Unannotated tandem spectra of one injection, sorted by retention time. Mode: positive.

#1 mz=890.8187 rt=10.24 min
88.1130;3
264.2690;10
563.5037;3
575.5042;4
577.5165;6
579.5325;2
579.8208;2
580.8293;7
581.8342;4
585.4885;3
586.5903;10
587.5058;6
589.5156;3
599.5026;4
603.5353;2
612.8888;4
613.8964;2
866.8289;4
867.7360;4
884.7705;36
885.2896;12
890.8267;100

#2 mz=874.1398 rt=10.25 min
263.2370;7
264.2406;3
573.4876;31
574.4904;54
575.5006;82
576.5042;100
577.5114;20
578.5205;7
599.5025;51
600.5053;90
601.5169;37
602.5206;59
603.5278;5
838.7366;8
851.7125;4
856.7460;67
857.7499;8
870.9758;5

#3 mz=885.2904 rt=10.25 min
263.2371;4
564.5059;3
573.4857;13
574.4899;25
575.5020;56
576.5060;100
577.5106;12
580.8279;9
581.8336;6
599.5030;24
600.5058;58
601.5154;19
602.5213;30
603.5262;4
612.8830;4
856.7458;7
868.7472;3
885.2913;27

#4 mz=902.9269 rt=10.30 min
577.5102;4
578.5110;3
597.8617;4
598.8655;5
599.5022;5
600.5054;12
601.5101;39
602.5151;69
603.5219;89
604.5282;80
605.5308;51
606.5423;3
621.4838;6
623.4994;8
629.5345;3
867.7609;4
877.7242;100
885.7701;63
899.9035;4

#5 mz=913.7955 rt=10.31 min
59.0620;6
590.5190;1
591.5260;2
592.5261;1
600.5062;1
601.5081;3
602.5162;4
603.5223;6
604.5277;5
605.5302;3
885.7731;3
896.7709;1
902.7242;3
902.8008;13
903.7394;30
913.7960;100

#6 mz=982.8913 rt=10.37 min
102.1279;25
965.7394;2
968.8625;49
982.8799;100

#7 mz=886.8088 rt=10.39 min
561.4867;6
563.5049;9
573.4893;3
575.5048;11
587.5044;69
589.5200;100
599.5038;32
601.5203;59
603.5341;8
613.5196;7
615.5367;4
851.7507;4
860.7706;17
868.8486;6
869.7605;30

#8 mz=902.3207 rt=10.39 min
577.5137;11
578.5215;24
579.5253;39
580.5292;34
581.5310;11
587.5044;35
589.5186;59
597.8642;53
599.5032;20
601.5168;45
602.5190;14
603.5314;12
604.5366;5
613.8924;26
627.5282;13
628.5273;12
629.5369;6
869.7599;11
884.7719;10
885.7739;13
886.7848;71
902.3264;100

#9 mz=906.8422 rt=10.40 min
102.1275;29
577.5137;5
578.5209;10
579.5253;19
580.5267;16
581.5322;6
597.8635;21
601.5129;5
602.5160;7
603.5224;5
604.5360;3
613.8885;11
627.5285;5
628.5287;8
629.5288;3
885.7712;6
901.7956;39
902.3254;26
902.8071;100
906.8479;89

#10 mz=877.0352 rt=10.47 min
263.2373;3
575.5042;34
576.5068;85
577.5105;100
578.5214;69
579.5250;69
601.5201;24
602.5227;79
603.5257;93
604.5380;19
605.5419;20
841.7549;4
859.7676;26
873.9816;5

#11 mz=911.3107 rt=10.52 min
578.5172;4
579.5248;3
601.5196;11
602.5223;8
603.5284;21
604.5319;23
605.5350;22
606.5435;13
606.8469;13
607.5526;7
607.8553;14
608.8619;14
609.8693;14
610.8742;10
611.8774;8
612.8876;4
630.5494;6
631.5476;4
887.7849;9
904.8163;98
905.7573;18
911.3099;100

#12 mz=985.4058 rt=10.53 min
88.1123;5
102.1281;15
911.3021;3
970.8801;100
985.4167;21

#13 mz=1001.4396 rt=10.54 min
102.1276;15
626.5204;3
653.5500;8
654.5530;9
679.5666;4
680.5672;5
905.7542;11
970.8806;6
984.8052;7
985.4153;4
985.9076;4
987.4241;100
987.7531;3
987.8875;8
1001.4404;67

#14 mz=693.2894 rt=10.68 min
369.3509;31
370.3547;97
371.3586;100
372.3611;35
577.5168;29

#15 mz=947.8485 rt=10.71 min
88.1133;100
89.1165;10
603.5360;5
610.8702;5
611.8758;17
612.8840;16
613.8924;5
642.9274;15
643.9337;35
644.9417;30
645.9471;10

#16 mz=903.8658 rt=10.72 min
369.3523;5
575.5035;5
576.5075;9
577.5195;8
578.5228;15
601.5197;16
602.5231;33
603.5338;65
604.5363;100
605.5520;18
606.5529;33
629.5505;9
630.5546;21
886.7933;16
900.9171;4

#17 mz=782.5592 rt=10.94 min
124.9997;1
184.0717;23
281.2318;1
329.2114;4
371.3704;3
478.3888;3
515.4150;1
544.3356;1
651.3514;1
651.6083;17
782.5671;100

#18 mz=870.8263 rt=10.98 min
369.3501;1
397.3824;3
562.5302;1
563.5382;6
564.5426;14
565.5477;1
566.5586;2
579.5331;3
580.5366;10
581.5403;26
582.5430;34
583.5471;21
589.5618;1
590.5574;3
604.5367;2
744.6625;2
846.8026;2
863.8226;7
870.8300;100

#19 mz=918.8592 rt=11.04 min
537.5234;3
561.4899;1
563.5396;3
575.5038;11
577.5188;2
589.5196;3
591.5356;2
603.5337;7
605.5493;2
613.8931;2
614.8947;2
617.5513;5
619.5666;11
621.5816;15
631.5665;3
633.5817;1
645.5809;13
647.5967;1
836.6116;1
836.8093;2
901.8198;1
918.8493;100

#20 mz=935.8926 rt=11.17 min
59.0618;3
575.5029;26
577.5160;12
578.5161;3
603.5344;41
604.5378;4
605.5455;14
606.5445;5
631.5665;22
633.5806;67
634.5816;7
635.5950;40
636.5920;8
637.6053;4
638.6083;3
659.5961;34
661.6055;8
662.6107;5
932.8627;100

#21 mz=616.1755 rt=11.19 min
102.1278;1
307.1060;1
363.1735;2
419.2334;1
475.3057;1
492.1659;1
492.4041;15
498.1469;1
498.1597;1
543.1407;1
557.1635;14
599.4352;1
616.1764;100

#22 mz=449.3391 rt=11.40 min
59.0618;27
163.1106;4
165.0909;14
191.1055;3
411.3621;4
427.9980;3
429.3731;100
449.3433;28

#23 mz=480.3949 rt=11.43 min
88.1124;100
89.1163;35
149.0248;21
279.1645;9
391.2767;5
391.2907;7
436.3405;17
480.3932;27

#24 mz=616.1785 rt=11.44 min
102.1277;2
143.0153;3
175.1313;1
329.2138;7
347.2200;1
413.2890;1
480.4102;1
498.1500;2
515.4095;16
515.4471;1
532.0997;1
532.3851;4
532.4399;5
557.1579;10
580.5270;1
599.4331;1
614.2260;1
616.1752;100

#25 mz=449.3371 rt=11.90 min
59.0620;100

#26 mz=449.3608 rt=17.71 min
59.0622;100

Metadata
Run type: pooled QC
Data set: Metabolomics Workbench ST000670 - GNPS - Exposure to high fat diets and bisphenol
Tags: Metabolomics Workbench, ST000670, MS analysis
